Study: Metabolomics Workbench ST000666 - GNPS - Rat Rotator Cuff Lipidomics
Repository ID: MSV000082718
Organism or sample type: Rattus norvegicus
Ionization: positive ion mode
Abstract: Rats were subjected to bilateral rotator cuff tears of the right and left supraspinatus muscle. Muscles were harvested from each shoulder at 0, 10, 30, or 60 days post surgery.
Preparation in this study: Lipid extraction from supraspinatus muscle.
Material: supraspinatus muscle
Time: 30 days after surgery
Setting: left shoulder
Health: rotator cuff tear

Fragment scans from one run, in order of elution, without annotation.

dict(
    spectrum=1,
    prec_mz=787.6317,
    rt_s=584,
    mass_to_charge=[766.6862, 577.5185, 549.4874, 523.4709, 521.4581, 495.4409, 493.4247, 467.4098, 184.0725],
    h=[382, 608, 546, 119, 690, 528, 999, 432, 149]
)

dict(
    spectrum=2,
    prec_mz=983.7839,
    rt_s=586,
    mass_to_charge=[983.7908, 942.7554, 933.7902, 925.7293, 898.6977, 671.5010, 623.5037, 621.4835, 597.4872, 311.2579, 59.0633],
    h=[999, 823, 47, 61, 100, 43, 71, 210, 165, 31, 44]
)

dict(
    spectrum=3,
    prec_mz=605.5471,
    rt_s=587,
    mass_to_charge=[605.5473, 571.4714, 467.4110, 411.0448, 285.2456, 217.0174],
    h=[999, 870, 304, 109, 26, 150]
)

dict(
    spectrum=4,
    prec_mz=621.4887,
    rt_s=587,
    mass_to_charge=[621.4868, 605.6201, 605.5444, 603.0324, 571.4700, 467.4074, 411.0458, 217.0186],
    h=[443, 49, 999, 35, 486, 175, 77, 114]
)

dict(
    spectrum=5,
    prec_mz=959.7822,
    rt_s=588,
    mass_to_charge=[947.7121, 923.7119, 874.7007, 59.0636],
    h=[999, 142, 33, 43]
)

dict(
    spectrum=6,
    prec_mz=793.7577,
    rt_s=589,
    mass_to_charge=[604.5385, 576.5064, 575.5034, 550.4908, 548.4750, 547.4720, 522.4596, 521.4560, 520.4439, 519.4406, 496.4442, 495.4409, 494.4281, 493.4253],
    h=[225, 922, 378, 302, 860, 404, 567, 302, 999, 565, 793, 510, 211, 135]
)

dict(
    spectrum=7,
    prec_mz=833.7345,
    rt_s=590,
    mass_to_charge=[833.7347, 830.7252, 823.6794, 813.6920, 601.5199, 575.5021, 573.4847, 571.4775, 559.4739, 557.4552, 535.4737, 533.4551, 531.4412, 59.0636],
    h=[999, 407, 273, 26, 49, 29, 105, 25, 37, 23, 31, 58, 19, 108]
)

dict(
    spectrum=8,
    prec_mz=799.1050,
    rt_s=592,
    mass_to_charge=[799.1087, 605.0748, 547.4720, 519.4404, 411.0465, 217.0173],
    h=[34, 77, 999, 84, 263, 165]
)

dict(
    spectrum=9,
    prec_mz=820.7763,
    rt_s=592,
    mass_to_charge=[803.7032, 798.6688, 603.5247, 577.5087, 576.5057, 575.4951, 574.4909, 549.4782, 548.4751, 547.4667, 546.4595, 523.4631, 522.4596, 521.4521],
    h=[392, 346, 329, 383, 341, 821, 625, 999, 885, 888, 392, 774, 809, 529]
)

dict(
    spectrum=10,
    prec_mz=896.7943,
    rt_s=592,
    mass_to_charge=[885.7625, 879.7366, 625.5100, 624.5068, 603.5251, 602.5231, 601.5120, 600.5049, 599.4970, 598.4918, 597.4838, 575.4953, 574.4914, 573.4889],
    h=[999, 946, 337, 260, 149, 127, 219, 168, 527, 398, 243, 853, 893, 330]
)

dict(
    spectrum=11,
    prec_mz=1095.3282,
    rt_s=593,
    mass_to_charge=[1095.3221, 1054.2981, 1009.7979, 1009.6927, 973.7272, 968.7838, 924.7157, 503.1068, 429.0885, 355.0706, 299.0613],
    h=[340, 999, 66, 53, 468, 64, 32, 68, 80, 157, 55]
)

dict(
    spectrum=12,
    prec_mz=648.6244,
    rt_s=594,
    mass_to_charge=[648.6250, 630.6376, 630.6022, 618.6183, 282.2762, 264.2684, 252.2696],
    h=[999, 161, 86, 181, 83, 300, 119]
)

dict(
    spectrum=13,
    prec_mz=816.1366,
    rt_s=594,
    mass_to_charge=[801.8058, 801.6924, 801.5946, 783.6807, 754.6889, 648.6309, 648.5035, 573.4816, 545.4565, 523.4723, 509.4536, 481.4270, 261.2199, 184.0729],
    h=[51, 999, 47, 97, 194, 78, 48, 164, 180, 173, 49, 98, 72, 141]
)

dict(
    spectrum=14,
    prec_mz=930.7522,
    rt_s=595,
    mass_to_charge=[930.7622, 918.7563, 901.7804, 901.7269, 645.4871, 623.5015, 619.5294, 617.5142, 605.5493, 603.5344, 599.5040, 597.4872, 573.4866, 313.2744],
    h=[730, 999, 38, 59, 102, 57, 129, 165, 185, 76, 171, 137, 189, 50]
)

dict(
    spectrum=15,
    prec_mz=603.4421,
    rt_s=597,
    mass_to_charge=[603.4368, 573.4874, 549.4863, 197.0803],
    h=[130, 999, 37, 31]
)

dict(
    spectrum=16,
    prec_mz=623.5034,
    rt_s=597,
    mass_to_charge=[623.5029, 603.5335, 603.4418, 573.4888, 549.4896, 337.2744, 197.0801],
    h=[999, 256, 129, 730, 33, 48, 25]
)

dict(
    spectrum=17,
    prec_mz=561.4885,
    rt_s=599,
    mass_to_charge=[561.4882, 559.7328, 548.5716, 548.5411, 548.4711, 548.4272, 530.5294, 282.2827, 264.2673, 263.2354, 252.2713, 225.2200, 195.0364, 95.0871],
    h=[999, 24, 41, 124, 219, 16, 12, 39, 129, 21, 17, 12, 11, 13]
)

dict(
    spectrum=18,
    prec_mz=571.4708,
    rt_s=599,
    mass_to_charge=[571.4703, 561.4871, 548.5389, 548.4777, 264.2690],
    h=[965, 999, 90, 156, 101]
)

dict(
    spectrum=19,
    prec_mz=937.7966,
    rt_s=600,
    mass_to_charge=[937.7951, 935.7828, 934.8304, 901.7260, 621.4838, 59.0638],
    h=[999, 114, 12, 124, 6, 85]
)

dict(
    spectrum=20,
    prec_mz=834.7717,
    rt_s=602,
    mass_to_charge=[832.7391, 577.5057, 576.5023, 575.5015, 573.4851, 563.4911, 561.4832, 560.4722, 559.4725, 549.4829, 547.4719, 537.4833, 535.4713, 533.4549],
    h=[999, 202, 170, 655, 314, 78, 332, 100, 411, 76, 76, 268, 368, 99]
)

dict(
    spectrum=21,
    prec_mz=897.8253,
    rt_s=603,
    mass_to_charge=[880.7464, 862.7371, 626.5220, 624.5068, 623.5037, 602.5208, 601.5183, 600.5043, 599.5018, 598.4908, 597.4872, 576.5066, 575.5024, 550.4908],
    h=[905, 114, 143, 180, 102, 476, 359, 999, 943, 484, 348, 193, 146, 105]
)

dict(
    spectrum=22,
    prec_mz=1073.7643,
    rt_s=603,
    mass_to_charge=[946.7845, 929.7586, 673.5123, 649.5170, 647.5007, 625.5165, 601.5167, 599.5010, 339.2890, 337.2724, 195.0350],
    h=[294, 114, 40, 309, 305, 219, 999, 145, 40, 31, 52]
)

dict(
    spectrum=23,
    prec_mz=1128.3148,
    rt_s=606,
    mass_to_charge=[1128.3165, 1111.2927, 1011.8110, 1011.7100, 996.8005, 972.8016, 926.7360, 651.5374, 503.1063, 429.0874, 355.0703, 299.0620, 281.0516, 221.0834],
    h=[999, 29, 52, 63, 106, 70, 45, 28, 39, 137, 126, 25, 28, 27]
)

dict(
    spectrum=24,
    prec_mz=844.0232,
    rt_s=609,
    mass_to_charge=[829.7253, 811.7137, 782.7214, 782.5665, 573.4864, 551.5026, 509.4546, 261.2218],
    h=[999, 81, 54, 172, 325, 108, 38, 39]
)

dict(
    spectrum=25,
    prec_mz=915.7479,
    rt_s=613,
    mass_to_charge=[913.7958, 910.7849, 903.7329, 59.0629],
    h=[999, 157, 35, 46]
)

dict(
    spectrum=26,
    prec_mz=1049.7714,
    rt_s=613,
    mass_to_charge=[1049.7668, 939.8105, 939.7312, 195.0348],
    h=[105, 999, 32, 159]
)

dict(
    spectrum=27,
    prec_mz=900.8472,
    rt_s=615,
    mass_to_charge=[883.7643, 865.7548, 627.5252, 626.5208, 605.5399, 604.5372, 603.5245, 602.5208, 601.5112, 600.5056, 599.4989, 598.4896, 577.5106, 576.5057],
    h=[892, 105, 252, 210, 231, 253, 990, 999, 971, 706, 354, 141, 156, 161]
)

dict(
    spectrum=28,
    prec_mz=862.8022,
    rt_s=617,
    mass_to_charge=[845.7492, 603.5321, 602.5198, 589.5101, 588.5042, 577.5184, 576.5065, 575.5031, 565.5107, 564.5058, 563.4984, 562.4898, 551.5032, 549.4879],
    h=[50, 280, 61, 98, 77, 816, 60, 999, 121, 103, 118, 77, 170, 867]
)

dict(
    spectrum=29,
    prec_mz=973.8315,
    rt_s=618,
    mass_to_charge=[936.8034, 927.8005, 927.7440, 919.7702, 854.7287, 652.5418, 639.5327, 637.5206, 628.5374, 627.5334, 615.5363, 603.5347, 591.5344, 589.5170],
    h=[999, 218, 341, 90, 97, 66, 76, 56, 70, 47, 94, 110, 142, 55]
)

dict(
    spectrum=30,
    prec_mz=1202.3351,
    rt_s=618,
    mass_to_charge=[1202.3259, 973.8016, 956.7692, 936.8000, 927.8068, 927.7418, 652.5374, 651.5305, 639.5381, 628.5419, 627.5370, 615.5301, 591.5342, 429.0897],
    h=[658, 999, 52, 782, 155, 151, 134, 74, 52, 85, 120, 54, 78, 66]
)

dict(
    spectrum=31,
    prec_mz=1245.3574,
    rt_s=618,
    mass_to_charge=[1245.3732, 1202.3427, 973.7993, 973.7516, 936.8001, 927.8091, 927.7361, 919.8040, 652.5354, 639.5358, 628.5375, 591.5319, 429.0880, 355.0717],
    h=[128, 999, 875, 89, 779, 217, 221, 89, 138, 83, 177, 84, 231, 157]
)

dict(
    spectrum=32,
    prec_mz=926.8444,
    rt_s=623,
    mass_to_charge=[915.8129, 909.7845, 629.5471, 628.5369, 627.5311, 626.5205, 625.5099, 624.5055, 605.5401, 604.5372, 603.5333, 601.5168, 599.5031, 578.5209],
    h=[992, 706, 494, 128, 477, 152, 231, 170, 999, 781, 269, 268, 120, 102]
)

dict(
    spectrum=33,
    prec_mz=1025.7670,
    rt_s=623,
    mass_to_charge=[1025.7704, 950.8148, 933.7934, 677.5497, 653.5485, 651.5327, 649.5193, 629.5485, 625.5167, 623.5038, 603.5329, 601.5189, 577.5206, 195.0355],
    h=[76, 999, 293, 68, 348, 337, 259, 389, 57, 85, 565, 118, 62, 140]
)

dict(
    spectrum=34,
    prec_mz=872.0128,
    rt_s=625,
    mass_to_charge=[857.7601, 839.7504, 601.5200, 577.5189, 575.5008, 573.4904],
    h=[999, 87, 198, 36, 32, 39]
)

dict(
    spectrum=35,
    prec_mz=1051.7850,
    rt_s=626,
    mass_to_charge=[1051.7856, 941.8284, 195.0356],
    h=[157, 999, 167]
)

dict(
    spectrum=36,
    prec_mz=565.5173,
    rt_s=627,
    mass_to_charge=[565.5174, 563.5040, 561.4861, 537.4889, 371.0542, 329.0083, 310.9976, 195.0354],
    h=[999, 766, 201, 78, 549, 76, 23, 154]
)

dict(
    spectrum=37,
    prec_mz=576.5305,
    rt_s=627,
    mass_to_charge=[565.5163, 565.0881, 563.5019, 561.4881, 537.4865, 371.0535, 329.0083, 310.9991, 195.0356],
    h=[999, 37, 449, 61, 44, 497, 83, 39, 137]
)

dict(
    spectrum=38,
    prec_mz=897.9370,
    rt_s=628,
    mass_to_charge=[888.8033, 871.7792, 629.5502, 617.5502, 615.5339, 603.5338, 601.5192, 591.5342, 589.5182, 587.5051, 577.5162, 575.5038, 265.2517],
    h=[51, 36, 40, 51, 236, 283, 733, 849, 999, 105, 31, 196, 30]
)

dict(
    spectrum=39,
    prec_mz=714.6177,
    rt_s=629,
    mass_to_charge=[714.6254, 632.6328, 632.5701, 591.5308, 589.5192, 369.3509, 282.2784, 264.2689],
    h=[48, 393, 127, 999, 514, 216, 46, 227]
)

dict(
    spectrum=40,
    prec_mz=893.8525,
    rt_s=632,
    mass_to_charge=[891.8090, 603.5311, 577.5171, 59.0627],
    h=[999, 204, 289, 69]
)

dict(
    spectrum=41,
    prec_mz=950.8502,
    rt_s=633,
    mass_to_charge=[931.7714, 649.5137, 605.5475],
    h=[999, 35, 121]
)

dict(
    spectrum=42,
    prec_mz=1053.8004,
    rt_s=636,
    mass_to_charge=[1053.8011, 917.8260, 195.0356],
    h=[316, 999, 476]
)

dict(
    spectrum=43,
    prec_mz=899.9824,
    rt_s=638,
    mass_to_charge=[890.8167, 619.5661, 617.5495, 605.5482, 603.5350, 593.5520, 591.5342, 589.5193, 577.5168, 575.5016, 563.5062],
    h=[231, 35, 319, 80, 556, 201, 999, 159, 190, 160, 47]
)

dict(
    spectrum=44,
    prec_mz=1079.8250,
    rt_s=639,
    mass_to_charge=[1079.8156, 978.8471, 961.8214, 896.7833, 679.5654, 677.5552, 657.5814, 633.5746, 631.5622, 629.5509, 605.5485, 603.5356, 601.5161, 195.0354],
    h=[246, 999, 107, 51, 64, 66, 83, 53, 250, 118, 87, 79, 68, 320]
)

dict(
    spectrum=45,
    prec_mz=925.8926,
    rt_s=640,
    mass_to_charge=[916.8293, 899.8091, 631.5659, 629.5463, 619.5649, 617.5484, 615.5370, 603.5341, 601.5181, 591.5430, 589.5189],
    h=[423, 52, 49, 91, 523, 999, 54, 349, 484, 42, 102]
)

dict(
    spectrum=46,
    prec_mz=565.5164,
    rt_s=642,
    mass_to_charge=[565.5214, 563.5373, 383.3659, 371.0529, 329.0069, 195.0346],
    h=[350, 999, 95, 559, 60, 155]
)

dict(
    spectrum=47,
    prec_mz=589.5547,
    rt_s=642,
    mass_to_charge=[565.5230, 563.5331, 395.0746, 383.3627, 371.0537, 329.0059, 310.9991, 201.0442, 195.0350],
    h=[649, 999, 121, 67, 661, 101, 64, 36, 191]
)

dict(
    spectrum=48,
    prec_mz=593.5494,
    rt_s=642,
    mass_to_charge=[593.5474, 591.5335, 589.5294, 565.5150, 563.5439, 371.0568],
    h=[648, 999, 317, 57, 64, 35]
)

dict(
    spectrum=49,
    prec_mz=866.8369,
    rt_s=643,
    mass_to_charge=[579.5332, 551.5031, 239.2364],
    h=[999, 610, 35]
)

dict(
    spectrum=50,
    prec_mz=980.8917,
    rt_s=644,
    mass_to_charge=[963.8380, 895.7747, 869.7739, 707.5980, 685.6125, 683.5982, 681.5803, 679.5620, 653.5494, 634.5822, 633.5811, 631.5656, 603.5333, 597.4876],
    h=[531, 999, 81, 58, 67, 213, 311, 169, 223, 53, 52, 289, 148, 58]
)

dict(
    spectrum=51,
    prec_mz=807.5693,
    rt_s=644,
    mass_to_charge=[807.5795, 666.6409, 666.6153, 666.4238, 561.5237, 369.3510, 203.1786, 185.0730, 184.0728],
    h=[513, 37, 143, 33, 982, 999, 31, 49, 166]
)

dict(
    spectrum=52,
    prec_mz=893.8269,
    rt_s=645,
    mass_to_charge=[893.8249, 607.5636, 605.5485, 579.5319, 577.5169, 551.4995, 267.2674, 265.2520, 239.2352, 59.0626],
    h=[999, 31, 977, 843, 952, 77, 36, 47, 44, 80]
)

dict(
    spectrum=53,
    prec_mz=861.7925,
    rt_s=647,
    mass_to_charge=[861.7883, 857.7570, 605.5495, 579.5319, 577.5168],
    h=[178, 999, 41, 206, 41]
)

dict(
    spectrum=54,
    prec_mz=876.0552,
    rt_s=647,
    mass_to_charge=[873.7747, 861.7927, 857.7579, 856.7557, 605.5553, 604.5380, 602.5186, 601.5193, 600.5056, 579.5359, 578.5227, 577.5187, 576.5049, 575.5044],
    h=[893, 343, 999, 50, 87, 44, 214, 131, 72, 197, 179, 183, 258, 133]
)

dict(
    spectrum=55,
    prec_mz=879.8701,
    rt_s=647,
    mass_to_charge=[877.0378, 875.7902, 862.7952, 608.5682, 606.5522, 605.5488, 580.5356, 579.5325, 578.5206, 577.5176, 552.5067],
    h=[50, 31, 53, 46, 937, 612, 794, 590, 999, 681, 37]
)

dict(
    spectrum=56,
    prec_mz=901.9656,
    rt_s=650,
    mass_to_charge=[884.7767, 633.5792, 631.5642, 605.5457, 604.5357, 603.5323, 602.5203, 601.5181, 600.5045],
    h=[72, 999, 312, 31, 191, 102, 286, 134, 44]
)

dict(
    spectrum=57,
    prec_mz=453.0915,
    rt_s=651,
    mass_to_charge=[453.0914, 259.0652, 217.0157],
    h=[153, 999, 429]
)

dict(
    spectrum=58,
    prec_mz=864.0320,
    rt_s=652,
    mass_to_charge=[846.7979, 590.5582, 589.5554, 578.5189, 577.5222, 564.5417, 563.5392, 537.5222],
    h=[103, 338, 153, 70, 37, 220, 999, 130]
)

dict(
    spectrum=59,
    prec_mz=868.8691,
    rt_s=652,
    mass_to_charge=[581.5390, 580.5369, 579.5342],
    h=[999, 957, 782]
)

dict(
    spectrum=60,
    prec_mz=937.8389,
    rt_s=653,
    mass_to_charge=[918.8425, 901.8246, 871.7720, 652.5341, 645.5807, 631.5662, 621.5806, 619.5649, 617.5497, 605.5480, 603.5347, 592.5750, 591.5348, 575.5068],
    h=[786, 33, 32, 46, 146, 105, 333, 999, 528, 233, 674, 45, 129, 81]
)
